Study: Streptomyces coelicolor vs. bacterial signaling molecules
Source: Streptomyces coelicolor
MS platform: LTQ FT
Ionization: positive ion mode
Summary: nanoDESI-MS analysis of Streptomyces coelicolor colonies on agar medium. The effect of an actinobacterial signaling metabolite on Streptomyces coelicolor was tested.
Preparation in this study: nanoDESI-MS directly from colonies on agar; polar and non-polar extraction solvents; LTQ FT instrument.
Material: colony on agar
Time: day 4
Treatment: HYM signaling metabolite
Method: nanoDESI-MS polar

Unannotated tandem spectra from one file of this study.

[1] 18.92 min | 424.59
(237.01 1000) (264.97 174) (266.11 338) (282.15 166) (288.90 136) (303.95 66) (308.11 134) (310.10 84) (355.94 96) (356.97 148) (377.29 101) (378.15 147) (379.20 59) (392.15 74) (393.17 57) (395.02 115) (406.22 180) (407.25 146)

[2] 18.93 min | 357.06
(164.78 32) (220.41 30) (225.98 312) (242.28 63) (245.80 187) (271.97 88) (272.59 41) (288.07 1000) (289.15 37) (310.23 34) (325.10 61) (338.21 211) (339.17 273)

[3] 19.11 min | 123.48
(66.87 174) (69.89 251) (73.88 156) (78.76 102) (80.84 703) (81.84 706) (82.89 163) (93.55 116) (94.86 1000) (99.56 192) (102.44 170) (105.02 304) (105.98 394) (106.97 139) (110.84 117) (111.41 159) (113.46 497) (114.26 302)

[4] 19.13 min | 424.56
(237.03 1000) (265.01 371) (266.08 329) (282.12 137) (288.85 200) (303.98 95) (308.08 230) (310.03 147) (341.02 87) (355.87 108) (356.82 206) (377.33 198) (378.23 140) (392.27 114) (393.15 107) (405.21 85) (406.20 312) (407.17 221)

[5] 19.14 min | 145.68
(62.86 41) (85.01 58) (85.96 136) (99.01 124) (100.01 58) (101.98 41) (103.03 37) (103.79 670) (104.95 85) (116.92 361) (117.94 189) (121.89 389) (122.50 124) (126.92 485) (127.92 1000) (128.99 67) (133.97 81) (141.07 28)

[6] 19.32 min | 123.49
(66.83 198) (69.84 432) (74.02 214) (78.89 243) (80.00 103) (80.90 803) (81.87 855) (82.78 89) (94.87 1000) (99.26 84) (99.87 224) (101.79 58) (104.89 630) (105.99 275) (106.85 63) (110.95 159) (111.79 80) (113.48 479)

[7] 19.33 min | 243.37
(106.77 257) (146.94 82) (167.92 76) (174.83 1000) (177.95 28) (196.85 27) (224.11 48) (225.05 375) (226.09 96) (226.97 159)

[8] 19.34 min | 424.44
(222.14 36) (236.13 50) (237.06 1000) (265.05 333) (266.09 392) (282.03 179) (288.81 56) (308.06 84) (310.12 152) (355.87 47) (356.86 42) (377.33 105) (378.19 125) (392.20 66) (394.54 40) (405.22 64) (406.18 136) (407.14 85)

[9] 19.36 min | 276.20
(119.99 22) (191.93 28) (206.93 29) (209.92 124) (211.10 32) (217.92 47) (218.52 73) (219.08 54) (226.83 1000) (227.48 38) (229.00 49) (230.64 24) (257.00 38) (257.94 222) (275.91 21)

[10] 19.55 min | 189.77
(59.83 92) (85.95 21) (123.89 103) (124.94 84) (125.94 187) (128.96 296) (129.96 190) (142.96 284) (144.04 42) (146.95 35) (157.88 47) (158.94 47) (171.00 1000) (171.98 164) (172.97 162) (179.85 31)

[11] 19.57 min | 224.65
(94.76 48) (95.95 87) (134.99 49) (151.90 371) (155.93 525) (165.01 39) (176.92 33) (177.90 269) (179.03 32) (182.99 32) (189.23 32) (193.87 44) (195.08 33) (197.04 74) (205.83 1000) (206.91 823) (208.00 60) (214.83 39)

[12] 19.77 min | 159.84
(56.82 20) (69.93 21) (90.77 1000) (102.91 103) (112.90 61) (113.92 36) (114.93 132) (130.92 21) (140.94 24) (141.93 22)

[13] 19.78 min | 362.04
(180.89 60) (213.94 1000) (214.93 83) (225.86 242) (229.98 57) (232.05 28) (244.07 29) (247.16 28) (270.85 36) (276.92 27) (292.93 36) (293.93 66) (300.70 84) (325.90 154) (343.05 249) (344.10 208) (345.01 38) (352.11 32)

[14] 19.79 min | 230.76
(69.88 26) (126.01 21) (126.93 26) (129.97 23) (132.93 24) (142.91 27) (165.98 45) (171.02 44) (171.99 48) (184.03 22) (184.93 37) (185.96 1000) (186.98 110) (212.02 79) (212.99 257) (213.95 44)

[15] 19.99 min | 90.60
(61.72 302) (71.83 1000) (72.94 107) (87.86 20)

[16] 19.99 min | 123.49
(56.91 165) (66.95 114) (69.88 453) (73.94 235) (78.92 322) (79.92 205) (80.94 732) (81.81 555) (82.83 183) (94.87 1000) (95.97 149) (99.75 153) (104.91 429) (105.87 515) (107.00 250) (110.71 189) (113.46 324) (114.17 344)

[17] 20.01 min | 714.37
(319.31 536) (395.28 523) (401.29 486) (513.44 517) (595.38 1000) (628.85 488) (630.06 312) (644.91 644) (645.99 396) (646.79 267) (653.10 267) (667.06 440) (667.97 392) (669.14 250) (694.79 481) (695.33 270) (696.07 670) (697.06 477)

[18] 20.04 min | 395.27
(137.09 121) (165.15 443) (183.05 129) (201.06 1000) (228.27 26)
